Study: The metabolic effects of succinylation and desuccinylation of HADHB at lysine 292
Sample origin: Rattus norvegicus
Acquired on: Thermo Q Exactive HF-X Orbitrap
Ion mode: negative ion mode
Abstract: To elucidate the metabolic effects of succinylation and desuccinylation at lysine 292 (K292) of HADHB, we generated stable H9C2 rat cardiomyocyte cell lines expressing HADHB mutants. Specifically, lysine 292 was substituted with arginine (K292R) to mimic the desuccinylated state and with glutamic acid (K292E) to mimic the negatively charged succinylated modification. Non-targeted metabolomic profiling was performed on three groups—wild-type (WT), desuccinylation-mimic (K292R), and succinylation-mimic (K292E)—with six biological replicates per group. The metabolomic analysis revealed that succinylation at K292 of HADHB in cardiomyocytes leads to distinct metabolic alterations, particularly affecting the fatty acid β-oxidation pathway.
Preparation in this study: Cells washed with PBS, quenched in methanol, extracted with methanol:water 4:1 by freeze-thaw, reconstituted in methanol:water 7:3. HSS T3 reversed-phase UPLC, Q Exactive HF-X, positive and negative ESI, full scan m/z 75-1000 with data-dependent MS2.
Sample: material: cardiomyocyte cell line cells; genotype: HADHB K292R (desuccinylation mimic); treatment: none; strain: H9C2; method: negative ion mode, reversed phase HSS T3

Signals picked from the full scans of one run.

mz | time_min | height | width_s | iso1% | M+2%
137.0596 | 4.03 | 4.1e5 | 40 | - | -
523.9427 | 4.03 | 4.0e5 | 16 | - | -
164.8944 | 4.03 | 3.9e5 | 30 | - | -
176.0916 | 4.04 | 5.9e5 | 59 | - | -
155.1066 | 4.04 | 5.4e5 | 8 | - | -
255.0870 | 4.04 | 4.4e5 | 5 | - | -
173.1171 | 4.05 | 8.6e5 | 11 | - | -
315.1743 | 4.05 | 7.2e5 | 5 | - | -
257.2387 | 4.05 | 4.8e5 | 37 | - | -
880.8748 | 4.06 | 2.9e6 | 5 | 100 | -
99.0440 | 4.06 | 1.1e6 | 47 | - | -
189.1126 | 4.06 | 1.0e6 | 8 | - | -
602.2014 | 4.06 | 6.4e5 | 4 | - | -
548.9574 | 4.06 | 4.1e5 | 17 | - | -
215.1285 | 4.06 | 3.9e5 | 28 | - | -
297.0005 | 4.08 | 1.8e6 | 8 | - | -
158.9379 | 4.08 | 5.8e5 | 8 | - | -
253.2172 | 4.09 | 6.7e5 | 68 | - | -
529.9485 | 4.09 | 5.7e5 | 14 | - | -
163.0752 | 4.09 | 5.3e5 | 9 | - | -
248.9798 | 4.10 | 4.2e6 | 6 | - | -
292.9595 | 4.10 | 3.6e6 | 9 | 19 | 46
314.9666 | 4.10 | 3.4e6 | 7 | - | -
90.0337 | 4.10 | 2.4e6 | 6 | - | -
492.9890 | 4.10 | 2.0e6 | 5 | - | -
249.9870 | 4.10 | 1.4e6 | 5 | - | -
129.0909 | 4.10 | 1.1e6 | 59 | - | -
398.9470 | 4.10 | 1.1e6 | 4 | - | -
149.0597 | 4.10 | 9.6e5 | 7 | - | -
256.9821 | 4.10 | 8.1e5 | 4 | - | -
336.9487 | 4.10 | 7.9e5 | 5 | - | -
558.9863 | 4.11 | 3.8e6 | 5 | - | -
300.9713 | 4.11 | 3.8e6 | 5 | - | -
354.9588 | 4.11 | 2.4e6 | 6 | - | -
250.9956 | 4.11 | 1.8e6 | 6 | - | -
360.9922 | 4.11 | 1.3e6 | 5 | - | -
341.9847 | 4.11 | 1.3e6 | 5 | - | -
580.9662 | 4.11 | 1.3e6 | 4 | - | -
602.9477 | 4.11 | 1.1e6 | 3 | - | -
239.0596 | 4.13 | 3.3e6 | 5 | - | -
203.0140 | 4.13 | 2.4e6 | 4 | - | -
150.0076 | 4.13 | 1.8e6 | 4 | - | -
242.0395 | 4.13 | 1.7e6 | 4 | - | -
113.0595 | 4.13 | 1.3e6 | 20 | - | -
169.0857 | 4.14 | 4.0e6 | 25 | - | -
223.0279 | 4.14 | 1.5e6 | 4 | - | -
125.0961 | 4.15 | 3.1e6 | 9 | - | -
331.1328 | 4.15 | 2.6e6 | 5 | - | -
384.0491 | 4.16 | 3.3e6 | 5 | - | -
209.0793 | 4.16 | 3.0e6 | 5 | - | -
227.2007 | 4.16 | 1.9e6 | 167 | - | -
96.9643 | 4.18 | 1.5e6 | 4 | - | -
246.0188 | 4.19 | 5.1e6 | 8 | - | -
125.6897 | 4.19 | 4.4e6 | 4 | - | -
126.4313 | 4.19 | 3.8e6 | 4 | - | -
186.0160 | 4.19 | 3.4e6 | 8 | - | -
238.0743 | 4.19 | 2.9e6 | 7 | - | -
224.0375 | 4.19 | 2.8e6 | 6 | - | -
302.0222 | 4.19 | 1.5e6 | 8 | - | -
106.9797 | 4.19 | 1.3e6 | 25 | - | -
82.0698 | 4.20 | 4.7e6 | 5 | - | -
274.1041 | 4.20 | 3.5e6 | 4 | - | -
284.0495 | 4.20 | 1.8e6 | 10 | - | -
357.1133 | 4.20 | 1.5e6 | 7 | - | -
369.0689 | 4.20 | 1.5e6 | 4 | - | -
291.0846 | 4.20 | 1.4e6 | 3 | - | -
75.0077 | 4.20 | 1.3e6 | 12 | - | -
126.0769 | 4.21 | 5.3e6 | 7 | - | -
454.1104 | 4.21 | 4.6e6 | 5 | - | -
144.0442 | 4.21 | 2.4e6 | 6 | - | -
124.0475 | 4.21 | 1.6e6 | 5 | - | -
98.9727 | 4.21 | 1.0e6 | 6 | - | -
270.0789 | 4.23 | 3.4e6 | 5 | - | -
203.0318 | 4.23 | 1.8e6 | 7 | - | -
300.0209 | 4.23 | 1.4e6 | 9 | - | -
93.0335 | 4.23 | 1.0e6 | 6 | - | -
143.0341 | 4.24 | 1.8e6 | 304 | - | -
163.0394 | 4.24 | 1.6e6 | 5 | - | -
99.0440 | 4.24 | 1.1e6 | 52 | - | -
178.9872 | 4.24 | 8.0e5 | 4 | - | -
156.9245 | 4.25 | 1.4e6 | 40 | - | -
98.0237 | 4.25 | 9.5e5 | 6 | - | -
134.8641 | 4.26 | 1.3e6 | 98 | - | -
427.0234 | 4.26 | 5.6e5 | 15 | - | -
145.0860 | 4.28 | 4.9e6 | 8 | - | -
173.1170 | 4.28 | 4.9e6 | 5 | - | -
276.9738 | 4.28 | 2.9e6 | 5 | - | -
302.1435 | 4.28 | 1.5e6 | 5 | - | -
288.1273 | 4.28 | 1.5e6 | 4 | - | -
215.0916 | 4.28 | 8.9e5 | 5 | - | -
233.0846 | 4.29 | 7.2e5 | 8 | - | -
141.0547 | 4.29 | 6.9e5 | 17 | - | -
133.0131 | 4.29 | 5.3e5 | 8 | - | -
155.0703 | 4.30 | 4.9e6 | 8 | 9 | -
227.0921 | 4.30 | 1.7e6 | 5 | - | -
434.1306 | 4.30 | 7.1e5 | 17 | - | -
166.0504 | 4.30 | 7.0e5 | 17 | - | -
146.0239 | 4.30 | 6.0e5 | 14 | - | -
156.8939 | 4.30 | 6.0e5 | 12 | - | -
111.0804 | 4.30 | 5.0e5 | 6 | - | -
255.1230 | 4.30 | 4.0e5 | 7 | - | -
224.0277 | 4.31 | 5.4e6 | 5 | - | -
225.0245 | 4.31 | 3.5e6 | 5 | - | -
225.0072 | 4.31 | 3.1e6 | 5 | - | -
301.0594 | 4.31 | 2.1e6 | 5 | - | -
368.1051 | 4.31 | 1.1e6 | 4 | - | -
163.0754 | 4.31 | 4.5e5 | 14 | - | -
247.0604 | 4.31 | 4.2e5 | 6 | - | -
182.9796 | 4.33 | 5.1e5 | 5 | - | -
162.0481 | 4.33 | 4.2e5 | 6 | - | -
130.0581 | 4.34 | 5.9e5 | 15 | - | -
257.2391 | 4.34 | 5.8e5 | 14 | - | -
88.9870 | 4.34 | 5.2e5 | 12 | - | -
91.0542 | 4.34 | 4.9e5 | 4 | - | -
96.9209 | 4.34 | 4.0e5 | 12 | - | -
242.0778 | 4.35 | 5.2e5 | 15 | - | -
187.0607 | 4.35 | 5.1e5 | 7 | - | -
181.0087 | 4.35 | 5.0e5 | 14 | - | -
218.9644 | 4.35 | 4.3e5 | 6 | - | -
207.0222 | 4.37 | 1.4e6 | 4 | - | -
113.9878 | 4.37 | 7.3e5 | 22 | - | -
257.1384 | 4.37 | 4.0e5 | 9 | - | -
212.9790 | 4.38 | 1.3e6 | 5 | - | -
446.1946 | 4.38 | 9.5e5 | 12 | - | -
102.0186 | 4.38 | 9.0e5 | 19 | - | -
213.0553 | 4.38 | 7.8e5 | 8 | - | -
152.0705 | 4.38 | 6.0e5 | 8 | - | -
229.1079 | 4.38 | 4.8e5 | 11 | - | -
344.9779 | 4.38 | 4.3e5 | 7 | - | -
302.5328 | 4.38 | 4.3e5 | 7 | - | -
243.0099 | 4.39 | 4.8e6 | 20 | - | -
151.0387 | 4.39 | 4.7e6 | 6 | 8 | -
214.1446 | 4.39 | 4.3e6 | 5 | - | -
186.1127 | 4.39 | 9.3e5 | 8 | - | -
187.1332 | 4.39 | 4.0e5 | 10 | - | -
103.0025 | 4.39 | 3.7e5 | 12 | - | -
522.1579 | 4.40 | 9.1e5 | 5 | - | -
243.1238 | 4.40 | 7.0e5 | 15 | - | -
98.9549 | 4.40 | 6.2e5 | 17 | - | -
216.1061 | 4.40 | 6.1e5 | 3 | - | -
373.1421 | 4.40 | 5.7e5 | 6 | - | -
97.0649 | 4.40 | 5.6e5 | 17 | - | -
174.9459 | 4.40 | 5.5e5 | 14 | - | -
126.0302 | 4.40 | 4.5e5 | 8 | - | -
239.1287 | 4.40 | 4.1e5 | 10 | - | -
114.0186 | 4.41 | 7.2e5 | 18 | - | -
165.0910 | 4.41 | 4.9e5 | 9 | - | -
273.4743 | 4.41 | 4.8e5 | 8 | - | -
247.1910 | 4.41 | 4.7e5 | 4 | - | -
87.0109 | 4.41 | 4.7e5 | 14 | - | -
242.1752 | 4.41 | 3.8e5 | 7 | - | -
154.0501 | 4.41 | 3.6e5 | 6 | - | -
254.9587 | 4.41 | 3.6e5 | 5 | - | -
116.9713 | 4.43 | 3.9e6 | 98 | - | -
195.0650 | 4.43 | 1.1e6 | 4 | - | -
139.1115 | 4.43 | 7.0e5 | 7 | - | -
387.1489 | 4.43 | 6.1e5 | 3 | - | -
153.0545 | 4.43 | 5.9e5 | 12 | - | -
96.9757 | 4.43 | 5.4e5 | 13 | - | -
251.1101 | 4.43 | 4.9e5 | 4 | - | -
265.1056 | 4.43 | 4.1e5 | 5 | - | -
166.0134 | 4.44 | 3.2e6 | 7 | 11 | -
177.0549 | 4.44 | 2.8e6 | 6 | 16 | -
587.2859 | 4.44 | 2.7e6 | 4 | 34 | -
113.0595 | 4.44 | 1.7e6 | 8 | - | -
356.1266 | 4.44 | 1.5e6 | 7 | - | -
179.0341 | 4.44 | 1.1e6 | 13 | - | -
623.2586 | 4.44 | 9.3e5 | 4 | - | -
133.0647 | 4.44 | 8.7e5 | 8 | - | -
427.1654 | 4.44 | 8.0e5 | 4 | - | -
176.9350 | 4.44 | 7.4e5 | 24 | - | -
196.0242 | 4.44 | 7.3e5 | 8 | - | -
208.9301 | 4.44 | 6.9e5 | 14 | - | -
149.0236 | 4.44 | 6.0e5 | 9 | - | -
197.0811 | 4.44 | 5.5e5 | 8 | - | -
108.0443 | 4.44 | 5.4e5 | 14 | - | -
219.0657 | 4.44 | 5.0e5 | 4 | - | -
180.0659 | 4.44 | 4.7e5 | 6 | - | -
271.9395 | 4.44 | 4.6e5 | 7 | - | -
225.0743 | 4.44 | 4.4e5 | 7 | - | -
138.1334 | 4.44 | 3.6e5 | 8 | - | -
264.1275 | 4.45 | 7.8e5 | 4 | - | -
602.2017 | 4.46 | 1.1e6 | 5 | - | -
294.1369 | 4.46 | 7.9e5 | 6 | - | -
136.8906 | 4.46 | 6.8e5 | 11 | - | -
317.0160 | 4.46 | 6.4e5 | 6 | - | -
353.0122 | 4.46 | 6.0e5 | 5 | - | -
282.2514 | 4.46 | 5.4e5 | 13 | - | -
285.1704 | 4.46 | 4.5e5 | 5 | - | -
91.0278 | 4.46 | 4.2e5 | 6 | - | -
132.9906 | 4.48 | 9.7e5 | 20 | - | -
201.0250 | 4.48 | 7.3e5 | 14 | - | -
193.0496 | 4.48 | 5.9e5 | 8 | - | -
215.1283 | 4.48 | 5.6e5 | 14 | - | -
140.0105 | 4.48 | 5.4e5 | 11 | - | -
303.0862 | 4.48 | 5.4e5 | 5 | - | -
309.1009 | 4.48 | 3.9e5 | 6 | - | -
182.9801 | 4.49 | 7.3e5 | 8 | - | -
152.0019 | 4.49 | 6.7e5 | 14 | - | -
223.0174 | 4.49 | 5.6e5 | 5 | - | -
